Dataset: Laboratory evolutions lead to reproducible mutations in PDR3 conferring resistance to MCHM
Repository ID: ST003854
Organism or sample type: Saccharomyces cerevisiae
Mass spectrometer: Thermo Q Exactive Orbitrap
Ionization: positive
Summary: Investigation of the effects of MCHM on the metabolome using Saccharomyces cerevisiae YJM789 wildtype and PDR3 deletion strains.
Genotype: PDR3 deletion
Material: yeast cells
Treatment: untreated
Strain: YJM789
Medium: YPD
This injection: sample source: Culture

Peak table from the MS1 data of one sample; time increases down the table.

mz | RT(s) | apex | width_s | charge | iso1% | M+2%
170.066 | 140 | 1.9e6 | 4 | - | - | -
393.144 | 140 | 1.3e6 | 3 | - | - | -
213.582 | 140 | 1.1e6 | 4 | - | - | -
136.062 | 140 | 8.7e5 | 4 | - | - | -
715.832 | 140 | 5.4e5 | 4 | 2 | 82 | -
61.042 | 140 | 3.9e5 | 12 | - | - | -
244.166 | 140 | 1.9e5 | 5 | - | - | -
274.176 | 140 | 1.9e5 | 4 | - | - | -
88.510 | 140 | 9.6e4 | 6 | - | - | -
99.081 | 140 | 8.6e4 | 7 | - | - | -
333.141 | 141 | 2.1e6 | 3 | - | - | -
162.076 | 141 | 2.0e6 | 4 | - | - | -
629.290 | 141 | 2.0e6 | 4 | 1 | 26 | -
687.295 | 141 | 1.5e6 | 4 | 1 | 32 | -
567.284 | 141 | 1.2e6 | 3 | 2 | 53 | -
211.108 | 141 | 6.3e5 | 3 | - | - | -
433.168 | 141 | 6.2e5 | 3 | - | - | -
689.274 | 141 | 6.1e5 | 4 | 1 | 32 | -
226.155 | 141 | 6.0e5 | 4 | - | - | -
490.178 | 141 | 5.3e5 | 3 | - | - | -
613.295 | 141 | 4.5e5 | 3 | - | - | -
315.149 | 141 | 3.9e5 | 4 | - | - | -
632.266 | 141 | 3.6e5 | 3 | - | - | -
616.258 | 141 | 2.9e5 | 4 | - | - | -
319.150 | 141 | 2.8e5 | 2 | - | - | -
651.271 | 141 | 2.4e5 | 3 | - | - | -
326.052 | 141 | 2.2e5 | 6 | - | - | -
497.733 | 141 | 2.1e5 | 2 | - | - | -
324.060 | 141 | 2.0e5 | 10 | - | - | -
240.153 | 141 | 2.0e5 | 3 | - | - | -
663.258 | 141 | 1.2e5 | 4 | - | - | -
175.108 | 141 | 9.8e4 | 7 | - | - | -
90.009 | 141 | 8.5e4 | 6 | - | - | -
131.035 | 141 | 8.2e4 | 5 | - | - | -
305.646 | 142 | 1.2e6 | 4 | 2 | 30 | -
288.679 | 142 | 9.7e5 | 3 | 2 | 33 | -
576.351 | 142 | 9.2e5 | 4 | 1 | 34 | -
522.187 | 142 | 8.5e5 | 4 | - | - | -
448.203 | 142 | 4.7e5 | 4 | - | - | -
387.199 | 142 | 3.4e5 | 3 | - | - | -
277.115 | 142 | 3.1e5 | 3 | - | - | -
533.221 | 142 | 3.0e5 | 4 | - | - | -
681.320 | 142 | 2.4e5 | 3 | - | - | -
367.190 | 142 | 1.8e5 | 4 | - | - | -
376.146 | 142 | 1.7e5 | 8 | - | - | -
348.152 | 142 | 1.6e5 | 5 | - | - | -
143.082 | 142 | 9.7e4 | 7 | - | - | -
122.097 | 142 | 7.4e4 | 9 | - | - | -
180.087 | 143 | 1.4e6 | 6 | - | - | -
640.295 | 143 | 1.2e6 | 3 | 2 | 68 | -
238.155 | 143 | 9.9e5 | 3 | - | - | -
620.253 | 143 | 9.2e5 | 3 | - | - | -
652.301 | 143 | 7.9e5 | 3 | 2 | 63 | -
412.144 | 143 | 4.2e5 | 3 | - | - | -
560.232 | 143 | 3.8e5 | 4 | - | - | -
252.663 | 143 | 3.3e5 | 3 | - | - | -
318.055 | 143 | 2.6e5 | 4 | - | - | -
590.242 | 143 | 2.6e5 | 3 | - | - | -
216.627 | 143 | 1.6e5 | 8 | - | - | -
631.271 | 143 | 1.6e5 | 4 | - | - | -
230.150 | 143 | 1.5e5 | 4 | - | - | -
149.024 | 143 | 1.3e5 | 30 | - | - | -
453.172 | 143 | 1.3e5 | 4 | - | - | -
453.720 | 143 | 1.3e6 | 4 | 2 | 51 | -
399.193 | 143 | 1.0e6 | 5 | 2 | 44 | -
321.141 | 143 | 6.1e5 | 3 | - | - | -
441.702 | 143 | 5.8e5 | 3 | - | - | -
662.275 | 143 | 5.2e5 | 5 | - | - | -
405.685 | 143 | 4.3e5 | 3 | - | - | -
249.674 | 143 | 2.5e5 | 5 | - | - | -
464.711 | 143 | 2.3e5 | 3 | - | - | -
318.130 | 143 | 2.2e5 | 5 | - | - | -
382.245 | 143 | 1.4e5 | 3 | - | - | -
68.994 | 143 | 1.3e5 | 25 | - | - | -
242.983 | 143 | 1.1e5 | 17 | - | - | -
104.031 | 143 | 1.1e5 | 15 | - | - | -
159.587 | 144 | 1.9e6 | 3 | - | - | -
394.194 | 144 | 1.7e6 | 4 | - | - | -
139.575 | 144 | 9.5e5 | 3 | - | - | -
547.269 | 144 | 9.3e5 | 3 | 2 | 45 | -
319.645 | 144 | 7.2e5 | 3 | - | - | -
448.168 | 144 | 6.9e5 | 3 | - | - | -
135.582 | 144 | 5.6e5 | 2 | - | - | -
219.134 | 144 | 4.7e5 | 3 | - | - | -
115.069 | 144 | 4.5e5 | 3 | - | - | -
102.079 | 144 | 4.3e5 | 3 | - | - | -
610.781 | 144 | 4.2e5 | 3 | - | - | -
213.124 | 144 | 3.5e5 | 3 | - | - | -
638.282 | 144 | 3.2e5 | 2 | - | - | -
401.288 | 144 | 1.9e5 | 3 | - | - | -
431.188 | 144 | 1.6e5 | 5 | - | - | -
183.989 | 144 | 1.4e5 | 24 | - | - | -
127.087 | 144 | 1.3e5 | 3 | - | - | -
259.154 | 144 | 1.0e5 | 5 | - | - | -
270.164 | 145 | 2.0e6 | 6 | - | - | -
212.140 | 145 | 1.2e6 | 4 | - | - | -
287.077 | 145 | 1.2e6 | 3 | - | - | -
336.229 | 145 | 1.1e6 | 3 | - | - | -
402.199 | 145 | 1.1e6 | 3 | - | - | -
469.715 | 145 | 9.3e5 | 3 | 2 | 54 | -
